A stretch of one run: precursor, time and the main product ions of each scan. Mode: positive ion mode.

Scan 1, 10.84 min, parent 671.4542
| m/z | Intensität |
| :--- | :--- |
| 115.0721 | 442 |
| 117.0871 | 629 |
| 175.1294 | 659 |
| 347.1941 | 346 |
| 389.2396 | 527 |
| 405.2354 | 400 |
| 419.2532 | 353 |
| 446.2734 | 468 |
| 447.2813 | 566 |
| 463.2748 | 383 |
| 467.2975 | 341 |
| 475.2932 | 377 |
| 491.3073 | 374 |
| 505.3235 | 479 |
| 563.3618 | 446 |
| 579.3575 | 356 |
| 621.4016 | 421 |
| 637.4007 | 456 |
| 665.4248 | 372 |
| 668.0887 | 798 |
| 668.4355 | 999 |
| 668.7625 | 442 |

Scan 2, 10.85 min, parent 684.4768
| m/z | Intensität |
| :--- | :--- |
| 115.0736 | 485 |
| 117.0878 | 999 |
| 157.1178 | 505 |
| 175.1279 | 635 |
| 233.1688 | 532 |
| 381.2277 | 459 |
| 389.2428 | 549 |
| 391.2222 | 609 |
| 439.2681 | 687 |
| 447.2794 | 894 |
| 449.2625 | 507 |
| 467.2993 | 468 |
| 468.2924 | 590 |
| 497.3117 | 572 |
| 505.3222 | 880 |
| 563.3591 | 656 |
| 621.3995 | 655 |
| 679.4402 | 497 |
| 681.4232 | 753 |
| 682.1014 | 727 |
| 682.4285 | 643 |
| 682.7739 | 616 |

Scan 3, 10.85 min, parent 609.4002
| m/z | Intensität |
| :--- | :--- |
| 107.9624 | 26 |
| 115.0730 | 16 |
| 117.0877 | 28 |
| 157.1181 | 19 |
| 175.1265 | 30 |
| 233.1703 | 27 |
| 313.1885 | 22 |
| 331.2024 | 24 |
| 371.2292 | 27 |
| 380.2368 | 30 |
| 389.2432 | 44 |
| 390.2441 | 17 |
| 409.2595 | 35 |
| 438.2763 | 54 |
| 447.2828 | 80 |
| 467.2991 | 25 |
| 496.3251 | 21 |
| 496.8212 | 19 |
| 505.3234 | 55 |
| 561.3491 | 18 |
| 563.3618 | 63 |
| 609.3994 | 999 |

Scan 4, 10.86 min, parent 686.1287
| m/z | Intensität |
| :--- | :--- |
| 117.0875 | 961 |
| 157.1186 | 557 |
| 175.1284 | 999 |
| 177.1072 | 449 |
| 190.8973 | 496 |
| 380.2357 | 446 |
| 389.2396 | 719 |
| 391.2187 | 524 |
| 409.2562 | 485 |
| 410.2475 | 546 |
| 433.2634 | 484 |
| 439.2669 | 598 |
| 447.2822 | 935 |
| 449.2606 | 490 |
| 497.3098 | 448 |
| 505.3200 | 632 |
| 526.3270 | 582 |
| 563.3568 | 942 |
| 621.4028 | 614 |
| 679.4385 | 552 |
| 681.4248 | 674 |
| 683.1024 | 570 |

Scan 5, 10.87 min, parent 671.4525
| m/z | Intensität |
| :--- | :--- |
| 117.0876 | 999 |
| 157.1189 | 731 |
| 175.1279 | 558 |
| 186.1206 | 443 |
| 233.1705 | 498 |
| 388.2346 | 453 |
| 389.2416 | 615 |
| 405.2396 | 479 |
| 417.2491 | 442 |
| 433.2653 | 517 |
| 447.2832 | 895 |
| 463.2741 | 459 |
| 475.2924 | 562 |
| 491.3041 | 433 |
| 504.3127 | 418 |
| 505.3163 | 539 |
| 521.3151 | 497 |
| 563.3594 | 720 |
| 579.3575 | 560 |
| 621.3994 | 660 |
| 637.3991 | 532 |
| 668.4346 | 633 |

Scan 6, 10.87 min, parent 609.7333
| m/z | Intensität |
| :--- | :--- |
| 107.9631 | 21 |
| 117.0889 | 26 |
| 157.1010 | 20 |
| 175.1292 | 29 |
| 186.1222 | 21 |
| 313.1904 | 27 |
| 351.2148 | 30 |
| 371.2299 | 21 |
| 380.2393 | 26 |
| 389.2411 | 71 |
| 409.2582 | 31 |
| 438.2789 | 51 |
| 447.2803 | 73 |
| 448.2831 | 20 |
| 467.3001 | 29 |
| 496.3169 | 17 |
| 503.3056 | 21 |
| 505.3217 | 61 |
| 525.3407 | 19 |
| 563.3605 | 57 |
| 564.3656 | 18 |
| 609.7317 | 999 |

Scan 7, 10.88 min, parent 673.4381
| m/z | Intensität |
| :--- | :--- |
| 99.0778 | 41 |
| 117.0867 | 43 |
| 175.1277 | 47 |
| 186.1200 | 37 |
| 347.1928 | 32 |
| 380.2352 | 41 |
| 389.2433 | 64 |
| 405.2330 | 60 |
| 417.2580 | 39 |
| 431.2695 | 32 |
| 438.2748 | 41 |
| 446.2724 | 50 |
| 447.2799 | 53 |
| 463.2699 | 32 |
| 475.2982 | 36 |
| 475.7921 | 35 |
| 504.3140 | 37 |
| 505.3192 | 55 |
| 549.3457 | 35 |
| 563.3586 | 47 |
| 621.4017 | 56 |
| 673.4396 | 999 |

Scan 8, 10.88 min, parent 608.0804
| m/z | Intensität |
| :--- | :--- |
| 87.0415 | 177 |
| 117.0878 | 489 |
| 157.1002 | 199 |
| 175.1284 | 361 |
| 186.1192 | 220 |
| 313.1907 | 221 |
| 331.2014 | 344 |
| 380.2352 | 273 |
| 380.7387 | 185 |
| 389.2407 | 705 |
| 409.2615 | 364 |
| 409.7575 | 288 |
| 438.2762 | 375 |
| 438.7800 | 321 |
| 447.2805 | 999 |
| 448.2832 | 180 |
| 467.3007 | 557 |
| 496.3185 | 305 |
| 505.3177 | 600 |
| 525.3395 | 167 |
| 563.3611 | 488 |
| 564.3585 | 168 |

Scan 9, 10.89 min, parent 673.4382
| m/z | Intensität |
| :--- | :--- |
| 87.0405 | 31 |
| 117.0877 | 61 |
| 175.1289 | 47 |
| 313.1918 | 37 |
| 347.1945 | 30 |
| 388.2333 | 43 |
| 389.2401 | 36 |
| 402.2493 | 36 |
| 405.2347 | 43 |
| 409.2589 | 46 |
| 417.2509 | 36 |
| 438.2775 | 48 |
| 446.2751 | 41 |
| 447.2786 | 82 |
| 463.2737 | 43 |
| 475.2919 | 32 |
| 505.3210 | 67 |
| 563.3607 | 46 |
| 579.3539 | 36 |
| 621.3991 | 69 |
| 637.3954 | 31 |
| 673.4386 | 999 |

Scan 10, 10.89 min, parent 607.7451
| m/z | Intensität |
| :--- | :--- |
| 115.0715 | 228 |
| 117.0872 | 523 |
| 175.1283 | 453 |
| 233.1680 | 323 |
| 313.1889 | 360 |
| 331.1991 | 362 |
| 351.2188 | 391 |
| 371.2289 | 302 |
| 380.2360 | 331 |
| 389.2393 | 765 |
| 409.2552 | 536 |
| 429.2733 | 211 |
| 438.2742 | 554 |
| 438.7774 | 342 |
| 447.2804 | 900 |
| 448.2848 | 422 |
| 467.2969 | 388 |
| 496.3112 | 305 |
| 505.3209 | 999 |
| 525.3373 | 257 |
| 563.3607 | 847 |
| 564.3611 | 292 |

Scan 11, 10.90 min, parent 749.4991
| m/z | Intensität |
| :--- | :--- |
| 87.0416 | 464 |
| 99.0774 | 777 |
| 115.0720 | 443 |
| 117.0872 | 997 |
| 133.0823 | 703 |
| 157.1188 | 862 |
| 175.1283 | 959 |
| 233.1671 | 587 |
| 388.2333 | 448 |
| 419.2505 | 452 |
| 447.2619 | 457 |
| 476.2850 | 455 |
| 563.3507 | 571 |
| 621.3937 | 428 |
| 679.4247 | 475 |
| 702.4551 | 526 |
| 723.4697 | 461 |
| 745.8064 | 587 |
| 746.1401 | 999 |
| 746.4771 | 882 |
| 746.8115 | 647 |
| 747.1498 | 455 |

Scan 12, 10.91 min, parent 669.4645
| m/z | Intensität |
| :--- | :--- |
| 115.0714 | 399 |
| 117.0883 | 999 |
| 157.1181 | 635 |
| 175.1295 | 563 |
| 347.1959 | 405 |
| 380.2349 | 420 |
| 388.2303 | 508 |
| 389.2419 | 856 |
| 405.2313 | 415 |
| 438.2765 | 505 |
| 446.2728 | 417 |
| 447.2808 | 896 |
| 463.2736 | 411 |
| 475.2927 | 516 |
| 504.3109 | 512 |
| 505.3186 | 618 |
| 521.3154 | 413 |
| 563.3594 | 722 |
| 579.3512 | 467 |
| 621.4023 | 502 |
| 637.3964 | 585 |
| 667.7635 | 414 |

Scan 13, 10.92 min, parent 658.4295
| m/z | Intensität |
| :--- | :--- |
| 99.0780 | 28 |
| 117.0869 | 56 |
| 157.1192 | 24 |
| 175.1308 | 25 |
| 313.1924 | 25 |
| 361.2092 | 30 |
| 380.2342 | 22 |
| 389.2398 | 38 |
| 395.2396 | 26 |
| 424.2630 | 44 |
| 438.2742 | 29 |
| 447.2792 | 66 |
| 453.7838 | 25 |
| 477.2906 | 37 |
| 505.3162 | 40 |
| 535.3272 | 31 |
| 540.3425 | 22 |
| 563.3596 | 57 |
| 593.3704 | 32 |
| 621.3992 | 51 |
| 651.4088 | 43 |
| 658.4278 | 999 |

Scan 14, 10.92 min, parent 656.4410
| m/z | Intensität |
| :--- | :--- |
| 117.0879 | 876 |
| 157.1180 | 636 |
| 175.1273 | 637 |
| 313.1928 | 479 |
| 380.2390 | 487 |
| 389.2393 | 586 |
| 409.2544 | 593 |
| 419.2494 | 602 |
| 424.2617 | 530 |
| 447.2791 | 999 |
| 467.2990 | 751 |
| 477.2915 | 633 |
| 482.3025 | 718 |
| 505.3218 | 857 |
| 511.3243 | 580 |
| 535.3288 | 512 |
| 563.3541 | 617 |
| 621.3999 | 813 |
| 651.4123 | 560 |
| 653.4252 | 623 |
| 653.7585 | 684 |
| 654.0899 | 586 |

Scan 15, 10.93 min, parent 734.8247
| m/z | Intensität |
| :--- | :--- |
| 87.0405 | 263 |
| 89.0568 | 366 |
| 99.0771 | 571 |
| 115.0713 | 307 |
| 117.0876 | 882 |
| 133.0817 | 341 |
| 157.1191 | 380 |
| 175.1270 | 523 |
| 233.1687 | 290 |
| 419.2521 | 285 |
| 424.2619 | 363 |
| 438.2783 | 247 |
| 446.2761 | 273 |
| 475.2968 | 388 |
| 637.3954 | 356 |
| 687.4517 | 289 |
| 709.4474 | 374 |
| 723.4620 | 314 |
| 731.1387 | 247 |
| 731.4637 | 676 |
| 731.8029 | 999 |
| 732.1346 | 575 |

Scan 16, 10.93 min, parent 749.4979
| m/z | Intensität |
| :--- | :--- |
| 99.0769 | 639 |
| 115.0711 | 380 |
| 117.0868 | 878 |
| 157.1180 | 838 |
| 175.1284 | 551 |
| 186.1201 | 349 |
| 233.1688 | 388 |
| 373.2285 | 396 |
| 389.2348 | 615 |
| 433.2638 | 416 |
| 447.2667 | 888 |
| 491.3051 | 356 |
| 505.3154 | 391 |
| 563.3547 | 608 |
| 607.3863 | 396 |
| 621.3921 | 562 |
| 679.4373 | 410 |
| 697.4193 | 353 |
| 737.4793 | 463 |
| 745.8040 | 638 |
| 746.1451 | 771 |
| 746.4797 | 999 |

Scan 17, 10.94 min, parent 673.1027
| m/z | Intensität |
| :--- | :--- |
| 117.0875 | 35 |
| 157.1178 | 17 |
| 175.1279 | 21 |
| 233.1678 | 21 |
| 359.2141 | 19 |
| 380.2366 | 21 |
| 388.2335 | 22 |
| 389.2394 | 41 |
| 405.2316 | 26 |
| 409.2571 | 25 |
| 417.2503 | 26 |
| 446.2731 | 31 |
| 447.2788 | 48 |
| 463.2749 | 19 |
| 475.2921 | 29 |
| 504.3138 | 24 |
| 505.3212 | 47 |
| 563.3638 | 31 |
| 579.3547 | 18 |
| 621.3997 | 34 |
| 637.3986 | 23 |
| 673.1034 | 999 |

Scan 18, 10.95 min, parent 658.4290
| m/z | Intensität |
| :--- | :--- |
| 99.0782 | 19 |
| 117.0879 | 38 |
| 175.1290 | 32 |
| 233.1675 | 19 |
| 366.2213 | 21 |
| 389.2410 | 37 |
| 395.2425 | 32 |
| 409.2593 | 26 |
| 419.2498 | 31 |
| 424.2600 | 33 |
| 438.2758 | 38 |
| 447.2805 | 45 |
| 453.2800 | 27 |
| 477.2901 | 20 |
| 482.3057 | 32 |
| 505.3177 | 30 |
| 535.3275 | 19 |
| 563.3622 | 36 |
| 593.3707 | 28 |
| 621.3980 | 34 |
| 651.4106 | 30 |
| 658.4282 | 999 |

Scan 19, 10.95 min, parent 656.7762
| m/z | Intensität |
| :--- | :--- |
| 115.0720 | 376 |
| 117.0862 | 722 |
| 157.1183 | 417 |
| 175.1270 | 543 |
| 186.1179 | 373 |
| 361.2075 | 538 |
| 380.2352 | 383 |
| 389.2390 | 704 |
| 419.2481 | 621 |
| 424.2623 | 738 |
| 438.2747 | 407 |
| 447.2811 | 999 |
| 453.2755 | 394 |
| 467.2937 | 464 |
| 477.2917 | 493 |
| 482.3017 | 474 |
| 505.3226 | 706 |
| 535.3244 | 391 |
| 563.3606 | 582 |
| 593.3715 | 425 |
| 621.4011 | 468 |
| 651.4097 | 695 |

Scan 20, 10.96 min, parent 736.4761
| m/z | Intensität |
| :--- | :--- |
| 99.0779 | 22 |
| 115.0725 | 22 |
| 117.0873 | 48 |
| 133.0822 | 29 |
| 157.1159 | 21 |
| 173.0952 | 19 |
| 175.1286 | 32 |
| 233.1670 | 22 |
| 396.2339 | 20 |
| 405.2351 | 23 |
| 433.2644 | 23 |
| 447.2774 | 26 |
| 453.2814 | 19 |
| 454.2617 | 21 |
| 477.2895 | 21 |
| 505.3172 | 22 |
| 593.3669 | 24 |
| 687.4432 | 26 |
| 687.7711 | 33 |
| 709.4458 | 24 |
| 723.4679 | 19 |
| 736.4755 | 999 |

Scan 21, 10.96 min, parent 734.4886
| m/z | Intensität |
| :--- | :--- |
| 87.0412 | 297 |
| 99.0778 | 357 |
| 115.0717 | 419 |
| 117.0870 | 829 |
| 133.0839 | 418 |
| 157.1187 | 519 |
| 175.1270 | 818 |
| 381.2263 | 299 |
| 389.2404 | 404 |
| 431.2656 | 292 |
| 447.2774 | 566 |
| 468.2850 | 352 |
| 505.3179 | 463 |
| 512.3121 | 370 |
| 519.3140 | 381 |
| 709.4471 | 336 |
| 725.4583 | 319 |
| 730.7943 | 536 |
| 731.1355 | 751 |
| 731.4648 | 999 |
| 731.8034 | 608 |
| 732.1301 | 627 |

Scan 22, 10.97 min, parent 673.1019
| m/z | Intensität |
| :--- | :--- |
| 117.0872 | 40 |
| 175.1298 | 30 |
| 313.1887 | 26 |
| 380.2326 | 29 |
| 388.2327 | 30 |
| 389.2392 | 36 |
| 405.2339 | 28 |
| 409.2577 | 40 |
| 417.2531 | 39 |
| 446.2708 | 32 |
| 446.7722 | 23 |
| 447.2762 | 36 |
| 463.2745 | 24 |
| 475.2916 | 43 |
| 504.3120 | 26 |
| 505.3178 | 38 |
| 521.3141 | 23 |
| 563.3588 | 32 |
| 579.3561 | 24 |
| 621.3967 | 37 |
| 637.3900 | 24 |
| 673.1026 | 999 |

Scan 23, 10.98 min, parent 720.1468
| m/z | Intensität |
| :--- | :--- |
| 81.0290 | 270 |
| 89.0573 | 259 |
| 99.0757 | 480 |
| 115.0719 | 418 |
| 117.0877 | 752 |
| 133.0814 | 237 |
| 157.1198 | 285 |
| 175.1289 | 674 |
| 233.1677 | 322 |
| 361.2089 | 340 |
| 405.2341 | 316 |
| 417.2516 | 303 |
| 419.2474 | 320 |
| 446.2748 | 239 |
| 447.2751 | 243 |
| 593.3611 | 228 |
| 651.4164 | 237 |
| 709.4498 | 256 |
| 716.7919 | 884 |
| 717.1289 | 999 |
| 717.4609 | 661 |
| 717.8011 | 271 |

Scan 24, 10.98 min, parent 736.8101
| m/z | Intensität |
| :--- | :--- |
| 87.0408 | 39 |
| 99.0776 | 39 |
| 117.0883 | 95 |
| 133.0821 | 44 |
| 157.1144 | 36 |
| 175.1285 | 46 |
| 177.1080 | 34 |
| 233.1698 | 44 |
| 389.2401 | 42 |
| 396.2271 | 34 |
| 447.2800 | 55 |
| 454.2691 | 66 |
| 491.3037 | 35 |
| 505.3187 | 35 |
| 512.3101 | 42 |
| 519.3215 | 35 |
| 563.3578 | 35 |
| 621.4005 | 49 |
| 679.4412 | 40 |
| 687.4380 | 38 |
| 723.4711 | 34 |
| 736.8090 | 999 |

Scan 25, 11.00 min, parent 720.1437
| m/z | Intensität |
| :--- | :--- |
| 87.0401 | 397 |
| 89.0552 | 396 |
| 99.0771 | 490 |
| 115.0720 | 542 |
| 117.0865 | 999 |
| 133.0814 | 408 |
| 157.1178 | 645 |
| 175.1274 | 546 |
| 233.1677 | 392 |
| 389.2335 | 423 |
| 424.2608 | 417 |
| 447.2760 | 578 |
| 468.2830 | 388 |
| 505.3194 | 386 |
| 563.3590 | 483 |
| 621.3980 | 383 |
| 651.4023 | 500 |
| 679.4339 | 565 |
| 716.7856 | 944 |
| 717.1243 | 756 |
| 717.4542 | 460 |
| 717.7928 | 396 |

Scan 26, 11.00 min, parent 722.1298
| m/z | Intensität |
| :--- | :--- |
| 87.0407 | 33 |
| 99.0770 | 50 |
| 117.0868 | 62 |
| 157.1173 | 45 |
| 175.1257 | 42 |
| 177.1063 | 37 |
| 389.2396 | 38 |
| 403.2334 | 55 |
| 432.2593 | 33 |
| 447.2795 | 38 |
| 461.2766 | 34 |
| 468.2871 | 33 |
| 475.2839 | 34 |
| 490.2993 | 43 |
| 505.3167 | 37 |
| 519.3154 | 37 |
| 526.3231 | 32 |
| 548.3367 | 42 |
| 607.3757 | 38 |
| 621.3933 | 34 |
| 651.4039 | 35 |
| 722.1302 | 999 |

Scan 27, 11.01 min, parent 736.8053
| m/z | Intensität |
| :--- | :--- |
| 117.0857 | 53 |
| 157.1183 | 43 |
| 173.0928 | 36 |
| 175.1274 | 36 |
| 177.1068 | 41 |
| 186.1169 | 32 |
| 363.1865 | 42 |
| 389.2376 | 39 |
| 396.2278 | 46 |
| 409.2515 | 44 |
| 433.2627 | 31 |
| 447.2744 | 58 |
| 454.7665 | 29 |
| 461.2711 | 32 |
| 483.2878 | 35 |
| 505.3127 | 44 |
| 512.3103 | 47 |
| 541.3293 | 48 |
| 563.3570 | 60 |
| 621.4018 | 64 |
| 679.4340 | 62 |
| 736.8051 | 999 |

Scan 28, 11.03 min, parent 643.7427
| m/z | Intensität |
| :--- | :--- |
| 115.0700 | 26 |
| 117.0856 | 61 |
| 175.1231 | 23 |
| 186.1158 | 26 |
| 373.2226 | 23 |
| 375.2174 | 24 |
| 389.2303 | 34 |
| 402.2404 | 33 |
| 409.2428 | 19 |
| 431.2565 | 34 |
| 433.2568 | 35 |
| 438.2682 | 19 |
| 447.2716 | 40 |
| 460.2778 | 30 |
| 467.2834 | 19 |
| 491.2957 | 36 |
| 505.3106 | 31 |
| 549.3385 | 19 |
| 563.3503 | 44 |
| 607.3773 | 35 |
| 621.3893 | 32 |
| 643.7414 | 999 |

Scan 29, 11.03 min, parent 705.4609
| m/z | Intensität |
| :--- | :--- |
| 87.0397 | 304 |
| 99.0763 | 438 |
| 115.0699 | 330 |
| 117.0854 | 598 |
| 157.1159 | 518 |
| 175.1251 | 539 |
| 233.1655 | 355 |
| 313.1860 | 285 |
| 361.1960 | 302 |
| 410.2379 | 330 |
| 438.2675 | 431 |
| 439.2531 | 361 |
| 446.2638 | 322 |
| 447.2711 | 521 |
| 468.2777 | 320 |
| 491.2943 | 301 |
| 505.3128 | 410 |
| 621.3867 | 360 |
| 679.4299 | 287 |
| 702.1066 | 751 |
| 702.4398 | 999 |
| 702.7740 | 805 |

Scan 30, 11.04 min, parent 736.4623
| m/z | Intensität |
| :--- | :--- |
| 99.0740 | 40 |
| 115.0711 | 41 |
| 117.0846 | 71 |
| 133.0793 | 48 |
| 157.1163 | 29 |
| 175.1246 | 53 |
| 186.1166 | 31 |
| 313.1830 | 30 |
| 396.2241 | 29 |
| 409.2479 | 34 |
| 425.2448 | 43 |
| 438.2698 | 40 |
| 447.2726 | 43 |
| 483.2824 | 42 |
| 505.3094 | 40 |
| 512.3040 | 36 |
| 541.3201 | 28 |
| 570.3382 | 30 |
| 621.3849 | 42 |
| 679.4347 | 54 |
| 711.4169 | 40 |
| 736.4621 | 999 |

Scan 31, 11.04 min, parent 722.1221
| m/z | Intensität |
| :--- | :--- |
| 99.0763 | 45 |
| 117.0861 | 81 |
| 151.0785 | 55 |
| 157.1154 | 37 |
| 175.1236 | 47 |
| 233.1668 | 38 |
| 313.1854 | 40 |
| 374.2101 | 42 |
| 380.2243 | 41 |
| 389.2318 | 58 |
| 403.2308 | 55 |
| 432.2534 | 68 |
| 433.2577 | 41 |
| 438.2643 | 45 |
| 447.2681 | 64 |
| 490.2950 | 39 |
| 505.3101 | 46 |
| 519.3118 | 39 |
| 563.3514 | 55 |
| 621.3897 | 46 |
| 679.4299 | 43 |
| 722.1217 | 999 |

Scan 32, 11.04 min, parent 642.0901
| m/z | Intensität |
| :--- | :--- |
| 99.0747 | 535 |
| 115.0700 | 354 |
| 117.0854 | 894 |
| 175.1254 | 764 |
| 373.2229 | 368 |
| 375.2181 | 571 |
| 380.2302 | 507 |
| 389.2312 | 692 |
| 402.2419 | 760 |
| 409.2526 | 392 |
| 431.2589 | 708 |
| 433.2574 | 717 |
| 438.2687 | 545 |
| 447.2720 | 999 |
| 460.2814 | 718 |
| 489.2973 | 537 |
| 491.2964 | 782 |
| 505.3131 | 958 |
| 549.3354 | 617 |
| 563.3504 | 647 |
| 607.3713 | 620 |
| 621.3898 | 818 |

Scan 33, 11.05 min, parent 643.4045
| m/z | Intensität |
| :--- | :--- |
| 117.0851 | 45 |
| 157.1144 | 23 |
| 175.1240 | 42 |
| 373.2187 | 31 |
| 375.2143 | 23 |
| 389.2313 | 32 |
| 402.2361 | 32 |
| 431.2604 | 28 |
| 431.7605 | 24 |
| 433.2566 | 42 |
| 438.2654 | 25 |
| 447.2687 | 47 |
| 460.2808 | 38 |
| 467.2851 | 26 |
| 489.2954 | 35 |
| 491.2928 | 37 |
| 505.3077 | 37 |
| 549.3340 | 31 |
| 563.3435 | 39 |
| 607.3728 | 40 |
| 621.3837 | 40 |
| 643.4035 | 999 |

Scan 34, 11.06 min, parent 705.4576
| m/z | Intensität |
| :--- | :--- |
| 99.0754 | 567 |
| 115.0694 | 434 |
| 117.0853 | 999 |
| 133.0781 | 408 |
| 157.1154 | 446 |
| 175.1243 | 718 |
| 233.1650 | 417 |
| 389.2282 | 443 |
| 410.2429 | 418 |
| 447.2676 | 480 |
| 468.2778 | 496 |
| 497.2939 | 357 |
| 505.3101 | 617 |
| 563.3437 | 463 |
| 565.3263 | 407 |
| 621.3830 | 589 |
| 623.3701 | 417 |
| 679.4246 | 619 |
| 681.4066 | 374 |
| 702.1055 | 465 |
| 702.4376 | 578 |
| 702.7696 | 368 |

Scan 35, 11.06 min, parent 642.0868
| m/z | Intensität |
| :--- | :--- |
| 117.0837 | 709 |
| 175.1242 | 567 |
| 373.2191 | 522 |
| 375.2140 | 551 |
| 380.2258 | 569 |
| 389.2296 | 808 |
| 402.2359 | 481 |
| 409.2493 | 798 |
| 431.2547 | 749 |
| 433.2573 | 890 |
| 438.2718 | 425 |
| 447.2689 | 999 |
| 460.2805 | 524 |
| 467.2842 | 410 |
| 467.7892 | 375 |
| 491.2952 | 622 |
| 505.3115 | 800 |
| 549.3325 | 501 |
| 563.3483 | 505 |
| 607.3753 | 775 |
| 621.3853 | 649 |
| 622.3908 | 370 |

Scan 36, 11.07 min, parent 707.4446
| m/z | Intensität |
| :--- | :--- |
| 99.0761 | 48 |
| 117.0855 | 73 |
| 157.1147 | 43 |
| 175.1235 | 43 |
| 233.1629 | 36 |
| 380.2249 | 42 |
| 389.2302 | 51 |
| 391.2155 | 33 |
| 410.2326 | 51 |
| 433.2545 | 34 |
| 439.2591 | 46 |
| 446.2610 | 40 |
| 447.2711 | 44 |
| 468.2729 | 53 |
| 497.2927 | 36 |
| 505.3094 | 37 |
| 526.3153 | 35 |
| 563.3464 | 48 |
| 621.3822 | 39 |
| 679.4229 | 55 |
| 681.4088 | 47 |
| 707.4437 | 999 |

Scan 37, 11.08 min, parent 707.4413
| m/z | Intensität |
| :--- | :--- |
| 99.0753 | 32 |
| 117.0853 | 63 |
| 157.1147 | 33 |
| 175.1238 | 44 |
| 333.1717 | 29 |
| 389.2291 | 29 |
| 391.2083 | 38 |
| 409.2453 | 29 |
| 410.2372 | 29 |
| 438.2669 | 33 |
| 439.2569 | 60 |
| 447.2675 | 56 |
| 468.2760 | 32 |
| 491.2938 | 30 |
| 497.2945 | 48 |
| 505.3059 | 42 |
| 526.3124 | 28 |
| 555.3369 | 30 |
| 563.3453 | 42 |
| 621.3901 | 45 |
| 679.4184 | 46 |
| 707.4426 | 999 |

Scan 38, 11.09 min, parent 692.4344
| m/z | Intensität |
| :--- | :--- |
| 99.0752 | 24 |
| 117.0848 | 53 |
| 175.1263 | 28 |
| 190.8911 | 48 |
| 359.2070 | 25 |
| 389.2325 | 26 |
| 405.2238 | 27 |
| 431.2585 | 27 |
| 433.2574 | 25 |
| 446.2620 | 32 |
| 447.2672 | 43 |
| 475.2846 | 34 |
| 489.3001 | 24 |
| 491.2919 | 26 |
| 504.3018 | 31 |
| 505.3044 | 60 |
| 533.3209 | 25 |
| 563.3459 | 27 |
| 579.3366 | 23 |
| 665.4053 | 24 |
| 679.4254 | 27 |
| 692.4329 | 999 |

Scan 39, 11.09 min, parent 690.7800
| m/z | Intensität |
| :--- | :--- |
| 115.0678 | 229 |
| 117.0857 | 639 |
| 175.1241 | 510 |
| 190.8915 | 334 |
| 233.1620 | 365 |
| 347.1857 | 244 |
| 389.2268 | 281 |
| 405.2174 | 234 |
| 424.2501 | 237 |
| 446.2594 | 308 |
| 447.2679 | 679 |
| 463.2624 | 279 |
| 475.2830 | 347 |
| 477.2817 | 389 |
| 505.3048 | 360 |
| 563.3452 | 346 |
| 637.3799 | 337 |
| 679.4222 | 379 |
| 687.4297 | 726 |
| 687.7565 | 999 |
| 688.0964 | 430 |
| 688.4258 | 381 |

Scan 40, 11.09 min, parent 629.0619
| m/z | Intensität |
| :--- | :--- |
| 117.0851 | 26 |
| 157.0947 | 27 |
| 175.1246 | 38 |
| 233.1630 | 30 |
| 313.1806 | 27 |
| 331.1924 | 23 |
| 380.2251 | 23 |
| 389.2308 | 71 |
| 409.2469 | 47 |
| 409.7477 | 26 |
| 438.2631 | 44 |
| 438.7655 | 25 |
| 447.2688 | 91 |
| 467.2873 | 33 |
| 467.7893 | 25 |
| 496.3047 | 24 |
| 505.3083 | 62 |
| 563.3458 | 72 |
| 621.3829 | 46 |
| 622.3925 | 24 |
| 627.3847 | 26 |
| 629.0626 | 999 |

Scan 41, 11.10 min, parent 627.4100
| m/z | Intensität |
| :--- | :--- |
| 115.0695 | 334 |
| 117.0841 | 694 |
| 157.0956 | 338 |
| 157.1155 | 261 |
| 175.1237 | 444 |
| 233.1623 | 357 |
| 313.1834 | 353 |
| 351.2084 | 289 |
| 371.2205 | 280 |
| 380.2249 | 369 |
| 389.2323 | 999 |
| 409.2455 | 697 |
| 438.2668 | 455 |
| 447.2685 | 997 |
| 467.2838 | 565 |
| 496.3069 | 296 |
| 505.3058 | 778 |
| 563.3455 | 771 |
| 621.3884 | 716 |
| 622.3869 | 287 |
| 624.3897 | 452 |
| 624.7250 | 277 |

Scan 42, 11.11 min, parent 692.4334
| m/z | Intensität |
| :--- | :--- |
| 99.0749 | 25 |
| 117.0833 | 45 |
| 157.1149 | 27 |
| 175.1229 | 33 |
| 190.8927 | 32 |
| 380.2257 | 24 |
| 388.2278 | 26 |
| 389.2279 | 33 |
| 405.2258 | 29 |
| 417.2422 | 24 |
| 446.2593 | 39 |
| 447.2705 | 40 |
| 460.2777 | 23 |
| 463.2624 | 21 |
| 475.2819 | 26 |
| 475.7844 | 27 |
| 504.3006 | 27 |
| 505.3079 | 33 |
| 563.3438 | 30 |
| 621.3876 | 28 |
| 679.4200 | 30 |
| 692.4327 | 999 |

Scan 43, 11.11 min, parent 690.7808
| m/z | Intensität |
| :--- | :--- |
| 99.0747 | 504 |
| 115.0707 | 445 |
| 117.0847 | 601 |
| 157.1130 | 515 |
| 175.1243 | 781 |
| 233.1622 | 685 |
| 359.2057 | 450 |
| 389.2287 | 666 |
| 417.2438 | 464 |
| 433.2543 | 439 |
| 446.2615 | 519 |
| 447.2675 | 999 |
| 463.2623 | 542 |
| 475.2812 | 470 |
| 505.3093 | 835 |
| 563.3413 | 462 |
| 579.3351 | 433 |
| 621.3805 | 508 |
| 679.4213 | 519 |
| 687.4278 | 553 |
| 687.7645 | 940 |
| 688.0913 | 626 |

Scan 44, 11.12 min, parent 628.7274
| m/z | Intensität |
| :--- | :--- |
| 117.0842 | 55 |
| 175.1245 | 25 |
| 186.1150 | 25 |
| 313.1824 | 34 |
| 351.2050 | 24 |
| 371.2203 | 26 |
| 380.2293 | 43 |
| 380.7278 | 24 |
| 389.2312 | 59 |
| 409.2442 | 41 |
| 429.2594 | 23 |
| 438.2662 | 42 |
| 438.7712 | 27 |
| 447.2684 | 73 |
| 448.2754 | 25 |
| 467.2845 | 37 |
| 496.3033 | 34 |
| 505.3080 | 66 |
| 506.3109 | 26 |
| 563.3467 | 59 |
| 621.3854 | 65 |
| 628.7281 | 999 |

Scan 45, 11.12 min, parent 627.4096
| m/z | Intensität |
| :--- | :--- |
| 99.0750 | 266 |
| 117.0838 | 582 |
| 175.1237 | 341 |
| 233.1644 | 268 |
| 313.1832 | 311 |
| 331.1933 | 282 |
| 351.2079 | 348 |
| 380.2257 | 390 |
| 389.2312 | 766 |
| 409.2431 | 521 |
| 438.2659 | 547 |
| 447.2675 | 999 |
| 448.2710 | 269 |
| 467.2858 | 451 |
| 467.7855 | 310 |
| 496.3010 | 374 |
| 505.3083 | 652 |
| 506.3091 | 269 |
| 525.3233 | 298 |
| 563.3464 | 614 |
| 621.3833 | 784 |
| 624.3894 | 265 |

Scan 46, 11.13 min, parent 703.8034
| m/z | Intensität |
| :--- | :--- |
| 99.0755 | 720 |
| 117.0843 | 999 |
| 157.1146 | 545 |
| 175.1233 | 819 |
| 381.2146 | 593 |
| 389.2278 | 670 |
| 410.2381 | 689 |
| 438.2640 | 590 |
| 439.2555 | 605 |
| 447.2685 | 974 |
| 467.2793 | 539 |
| 497.2941 | 535 |
| 505.3071 | 947 |
| 526.3134 | 530 |
| 563.3426 | 588 |
| 565.3260 | 518 |
| 621.3845 | 705 |
| 679.4200 | 774 |
| 681.3992 | 582 |
| 701.4308 | 883 |
| 701.7676 | 777 |
| 702.1014 | 854 |

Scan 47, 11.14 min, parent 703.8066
| m/z | Intensität |
| :--- | :--- |
| 117.0851 | 999 |
| 175.1243 | 960 |
| 333.1730 | 488 |
| 380.2246 | 443 |
| 389.2304 | 632 |
| 391.2089 | 523 |
| 410.2364 | 633 |
| 438.2613 | 485 |
| 447.2688 | 700 |
| 467.2841 | 453 |
| 468.2794 | 719 |
| 497.2969 | 512 |
| 505.3059 | 782 |
| 526.3168 | 581 |
| 555.3353 | 470 |
| 563.3455 | 622 |
| 621.3845 | 473 |
| 679.4247 | 661 |
| 681.4095 | 753 |
| 701.4266 | 703 |
| 701.7679 | 749 |
| 702.0977 | 537 |

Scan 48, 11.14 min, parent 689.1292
| m/z | Intensität |
| :--- | :--- |
| 87.0392 | 398 |
| 117.0854 | 999 |
| 175.1255 | 604 |
| 233.1637 | 417 |
| 359.2058 | 413 |
| 380.2259 | 395 |
| 388.2231 | 539 |
| 389.2306 | 638 |
| 405.2254 | 405 |
| 417.2422 | 542 |
| 446.2620 | 719 |
| 447.2693 | 662 |
| 463.2653 | 458 |
| 475.2817 | 555 |
| 504.3029 | 548 |
| 505.3083 | 760 |
| 563.3515 | 584 |
| 579.3406 | 414 |
| 621.3837 | 842 |
| 637.3787 | 646 |
| 679.4243 | 812 |
| 687.4276 | 413 |

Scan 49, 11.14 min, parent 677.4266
| m/z | Intensität |
| :--- | :--- |
| 99.0733 | 28 |
| 117.0855 | 63 |
| 351.2090 | 30 |
| 361.2029 | 31 |
| 389.2314 | 40 |
| 395.2352 | 29 |
| 424.2535 | 49 |
| 438.2670 | 29 |
| 447.2683 | 47 |
| 453.2699 | 58 |
| 477.2763 | 44 |
| 482.2890 | 47 |
| 505.3083 | 35 |
| 511.3061 | 43 |
| 535.3137 | 37 |
| 563.3478 | 38 |
| 593.3550 | 32 |
| 621.3867 | 48 |
| 651.3936 | 39 |
| 675.1555 | 47 |
| 675.4227 | 38 |
| 677.4243 | 999 |

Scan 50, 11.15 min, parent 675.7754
| m/z | Intensität |
| :--- | :--- |
| 117.0858 | 326 |
| 175.1234 | 307 |
| 233.1616 | 280 |
| 361.2001 | 263 |
| 389.2307 | 461 |
| 409.2461 | 228 |
| 419.2405 | 243 |
| 424.2495 | 293 |
| 447.2669 | 373 |
| 453.2665 | 343 |
| 477.2777 | 305 |
| 496.3017 | 227 |
| 505.3092 | 491 |
| 535.3127 | 303 |
| 563.3455 | 493 |
| 593.3552 | 231 |
| 622.3932 | 266 |
| 651.3907 | 235 |
| 672.7532 | 999 |
| 673.0884 | 951 |
| 673.4224 | 670 |
| 673.7563 | 300 |

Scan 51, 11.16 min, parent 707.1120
| m/z | Intensität |
| :--- | :--- |
| 99.0755 | 27 |
| 117.0852 | 48 |
| 186.1164 | 23 |
| 313.1837 | 23 |
| 380.2311 | 29 |
| 389.2332 | 41 |
| 409.2493 | 24 |
| 410.2368 | 23 |
| 438.2677 | 30 |
| 439.2572 | 38 |
| 447.2724 | 38 |
| 449.2507 | 26 |
| 467.2840 | 29 |
| 468.2781 | 37 |
| 497.2965 | 35 |
| 505.3108 | 43 |
| 507.2905 | 23 |
| 526.3126 | 36 |
| 563.3541 | 26 |
| 621.3844 | 27 |
| 679.4280 | 33 |
| 707.1116 | 999 |

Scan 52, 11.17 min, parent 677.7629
| m/z | Intensität |
| :--- | :--- |
| 99.0749 | 23 |
| 117.0861 | 49 |
| 175.1273 | 45 |
| 313.1832 | 32 |
| 361.2014 | 24 |
| 366.2133 | 24 |
| 380.2278 | 25 |
| 389.2298 | 26 |
| 395.2317 | 35 |
| 409.2549 | 33 |
| 419.2397 | 31 |
| 424.2509 | 36 |
| 447.2716 | 54 |
| 453.2747 | 40 |
| 467.2906 | 32 |
| 477.2807 | 22 |
| 482.7905 | 26 |
| 505.3111 | 32 |
| 563.3532 | 27 |
| 621.3893 | 26 |
| 651.3998 | 24 |
| 677.7625 | 999 |

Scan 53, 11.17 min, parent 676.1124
| m/z | Intensität |
| :--- | :--- |
| 117.0851 | 484 |
| 157.1162 | 450 |
| 175.1254 | 533 |
| 233.1639 | 393 |
| 361.1999 | 467 |
| 366.2111 | 378 |
| 389.2370 | 556 |
| 395.2336 | 602 |
| 419.2375 | 517 |
| 424.2544 | 471 |
| 438.2632 | 360 |
| 447.2721 | 554 |
| 453.2746 | 555 |
| 482.2908 | 397 |
| 505.3073 | 611 |
| 535.3190 | 537 |
| 563.3492 | 433 |
| 593.3582 | 540 |
| 621.3853 | 460 |
| 651.3999 | 372 |
| 672.7512 | 500 |
| 673.0891 | 999 |

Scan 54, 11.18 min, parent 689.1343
| m/z | Intensität |
| :--- | :--- |
| 99.0749 | 385 |
| 117.0851 | 999 |
| 157.1149 | 351 |
| 175.1244 | 537 |
| 186.1152 | 378 |
| 313.1833 | 354 |
| 388.2266 | 366 |
| 389.2321 | 743 |
| 405.2256 | 451 |
| 409.2485 | 429 |
| 417.2431 | 463 |
| 446.2649 | 683 |
| 447.2704 | 903 |
| 463.2686 | 439 |
| 467.2870 | 415 |
| 475.2863 | 527 |
| 505.3098 | 690 |
| 563.3510 | 676 |
| 621.3823 | 577 |
| 637.3835 | 463 |
| 679.4260 | 716 |
| 687.0986 | 378 |

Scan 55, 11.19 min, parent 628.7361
| m/z | Intensität |
| :--- | :--- |
| 117.0855 | 32 |
| 175.1255 | 30 |
| 313.1851 | 34 |
| 331.1946 | 20 |
| 351.2112 | 26 |
| 371.2264 | 24 |
| 380.2329 | 31 |
| 389.2347 | 66 |
| 409.2516 | 41 |
| 409.7509 | 19 |
| 438.2710 | 47 |
| 438.7731 | 21 |
| 447.2747 | 86 |
| 448.2785 | 21 |
| 467.2906 | 38 |
| 467.7920 | 20 |
| 505.3141 | 73 |
| 525.3311 | 21 |
| 563.3555 | 61 |
| 621.3901 | 60 |
| 622.3985 | 25 |
| 628.7358 | 999 |

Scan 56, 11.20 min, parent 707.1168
| m/z | Intensität |
| :--- | :--- |
| 115.0708 | 25 |
| 117.0858 | 51 |
| 186.1175 | 25 |
| 389.2374 | 41 |
| 391.2151 | 36 |
| 410.2395 | 33 |
| 438.2694 | 37 |
| 439.2647 | 33 |
| 447.2751 | 51 |
| 467.2895 | 28 |
| 468.2764 | 24 |
| 496.3058 | 24 |
| 497.3024 | 27 |
| 497.7988 | 29 |
| 505.3113 | 31 |
| 526.3159 | 30 |
| 555.3328 | 29 |
| 563.3542 | 30 |
| 621.3952 | 32 |
| 679.4286 | 38 |
| 681.4081 | 34 |
| 707.1165 | 999 |

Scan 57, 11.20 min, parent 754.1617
| m/z | Intensität |
| :--- | :--- |
| 99.0764 | 641 |
| 115.0697 | 606 |
| 117.0852 | 999 |
| 133.0809 | 283 |
| 157.1177 | 391 |
| 175.1248 | 520 |
| 233.1649 | 350 |
| 405.2301 | 307 |
| 439.2583 | 385 |
| 446.2683 | 402 |
| 463.2709 | 275 |
| 468.2776 | 375 |
| 519.3112 | 278 |
| 593.3668 | 334 |
| 621.3990 | 313 |
| 665.4175 | 348 |
| 706.7784 | 274 |
| 750.4747 | 396 |
| 750.8085 | 873 |
| 751.1412 | 993 |
| 751.4664 | 734 |
| 751.8021 | 497 |

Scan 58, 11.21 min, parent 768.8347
| m/z | Intensität |
| :--- | :--- |
| 99.0753 | 631 |
| 117.0859 | 936 |
| 133.0791 | 626 |
| 157.1183 | 497 |
| 175.1257 | 988 |
| 186.1175 | 804 |
| 226.9436 | 820 |
| 233.1613 | 544 |
| 418.2398 | 431 |
| 447.2691 | 768 |
| 467.2872 | 434 |
| 505.3090 | 760 |
| 534.3227 | 639 |
| 541.3231 | 450 |
| 563.3464 | 807 |
| 621.3899 | 665 |
| 679.4284 | 476 |
| 737.4705 | 481 |
| 765.1404 | 562 |
| 765.4807 | 999 |
| 765.8159 | 891 |
| 766.1408 | 439 |

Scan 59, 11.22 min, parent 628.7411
| m/z | Intensität |
| :--- | :--- |
| 117.0878 | 35 |
| 175.1273 | 30 |
| 186.1168 | 20 |
| 313.1883 | 22 |
| 351.2133 | 22 |
| 371.2281 | 20 |
| 380.2329 | 32 |
| 389.2378 | 61 |
| 409.2556 | 37 |
| 438.2759 | 38 |
| 438.7769 | 23 |
| 447.2786 | 70 |
| 448.2822 | 21 |
| 467.2920 | 27 |
| 467.7958 | 22 |
| 496.3153 | 28 |
| 505.3176 | 60 |
| 563.3561 | 48 |
| 564.3615 | 21 |
| 621.3961 | 62 |
| 622.3989 | 24 |
| 628.7408 | 999 |

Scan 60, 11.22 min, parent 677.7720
| m/z | Intensität |
| :--- | :--- |
| 117.0858 | 26 |
| 175.1266 | 23 |
| 361.2090 | 25 |
| 389.2377 | 39 |
| 395.2387 | 28 |
| 409.2573 | 24 |
| 419.2515 | 31 |
| 424.2583 | 28 |
| 438.2762 | 28 |
| 447.2767 | 35 |
| 453.2804 | 29 |
| 477.2858 | 23 |
| 482.3024 | 20 |
| 496.3107 | 21 |
| 505.3194 | 37 |
| 511.3193 | 21 |
| 540.3358 | 20 |
| 563.3564 | 21 |
| 593.3657 | 19 |
| 621.3964 | 36 |
| 651.4086 | 20 |
| 677.7720 | 999 |

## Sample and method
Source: Rattus norvegicus
Instrument: impact
Preparation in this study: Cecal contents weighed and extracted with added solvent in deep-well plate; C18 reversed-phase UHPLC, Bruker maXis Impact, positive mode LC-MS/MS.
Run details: material: cecal content; method: C18 reversed-phase UHPLC, positive mode, Bruker maXis Impact
Repository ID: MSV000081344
